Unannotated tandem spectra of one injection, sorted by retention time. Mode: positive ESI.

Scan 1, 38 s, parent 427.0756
strong (>30%): 261.0293 279.0382
medium (5-30%): 98.9778 125.0166 159.0001 161.0135 165.0130 170.9955 177.0037 189.0071 191.0389 201.0083 203.0294 207.0174 219.0155 231.0171 243.0147 247.0408 262.0276 263.0536 322.0548 362.0876

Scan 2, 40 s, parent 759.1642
strong (>30%): 279.0389 321.0498 435.0550 483.1035 484.1025 603.1385
medium (5-30%): 261.0412 262.0221 322.0575 333.0481 365.1139 393.0711 399.0796 417.0473 418.0518 436.0715 437.0598 441.0946 485.1163 604.1573 641.1108 759.1539

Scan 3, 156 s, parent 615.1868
strong (>30%): 337.1043
medium (5-30%): 301.0734 338.1051 339.1086
weak (<5%): 279.0841 289.8976 365.1137 441.3084 469.0391 549.9459

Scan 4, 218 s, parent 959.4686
strong (>30%): 183.1480 286.1772
medium (5-30%): 171.1156 189.1218 211.1467 287.1772 826.6432 858.4019 858.9079 859.1530
weak (<5%): 135.0030 217.0808 302.1603 680.3043 697.9867 734.9688 763.3632 788.6027 794.3806 809.6168 830.8715 858.6322

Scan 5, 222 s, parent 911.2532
strong (>30%): 183.1487 211.1446 261.1609 286.1776
medium (5-30%): 129.1019 171.0779 184.1563 189.1249 212.1415 233.1692 234.1714 259.0945 287.1798 332.1912 358.3002 381.7156 385.2433 399.7127 622.0375 696.2297 729.1992 790.4151

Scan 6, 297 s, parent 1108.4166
strong (>30%): 226.1175 345.1751
medium (5-30%): 183.1456 198.1218 211.1460 226.1538 227.1173 230.1165 248.1208 323.1715 328.1558 346.1801 436.2496 437.2526 555.3100 598.2957 624.3807 640.3796 780.4247 781.4305 893.4989 1016.3213

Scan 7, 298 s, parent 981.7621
strong (>30%): 183.1487 211.1437 226.1185 323.1706 436.2542 507.2218 624.3704
medium (5-30%): 101.0688 110.0703 197.1279 198.1269 226.1536 227.1224 245.1300 339.2041 354.1802 452.2860 453.2448 470.2465 511.2914 598.3023 729.4048

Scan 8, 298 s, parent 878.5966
strong (>30%): 183.1494 211.1450 226.1177 507.2249
medium (5-30%): 110.0718 169.1310 198.1243 217.1328 227.1029 228.1333 242.1485 309.1570 323.1749 342.1808 354.1763 359.2094 422.2383 436.2605 598.3041 606.3580 697.3748 812.4532

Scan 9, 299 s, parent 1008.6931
strong (>30%): 183.1484 211.1447 226.1181 323.1708
medium (5-30%): 169.1324 197.1270 198.1247 217.1323 245.1305 257.1267 268.1676 327.1640 354.1778 436.2515 453.2466 470.2573 473.2360 511.2887 598.3171 624.3730 716.3518 729.4049

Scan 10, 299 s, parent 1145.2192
strong (>30%): 183.1514 211.1433 226.1181 436.2565
medium (5-30%): 197.1265 200.1371 227.1186 245.1299 309.1506 323.1680 339.2000 354.1791 408.2603 453.2426 470.2450 487.2737 511.2884 529.2892 598.3076 624.3674 697.3644 862.4731

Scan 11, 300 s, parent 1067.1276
strong (>30%): 183.1490 211.1448 226.1183 436.2541
medium (5-30%): 198.1234 226.1530 260.1082 323.1715 339.2023 354.1762 453.2416 470.2462 507.2208 511.2856 598.3018 624.3746 640.3787 697.3718 862.4808 946.5306 1059.6102 1060.6206

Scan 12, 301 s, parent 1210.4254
strong (>30%): 183.1496 211.1453 226.1191 436.2533 511.2928
medium (5-30%): 115.0878 169.1338 198.1241 227.1231 245.1247 268.1654 323.1705 324.2289 354.1746 410.2454 453.2431 480.3173 487.2749 507.2198 579.2951 624.3751 1143.6400

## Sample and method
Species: Homo sapiens
Acquired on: maXis
Clinical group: healthy
Method: positive ESI, C18 RP-UPLC, maXis Impact, 5 uL injection
Extract: methanol-water (4:1)
Material: breast milk
MassIVE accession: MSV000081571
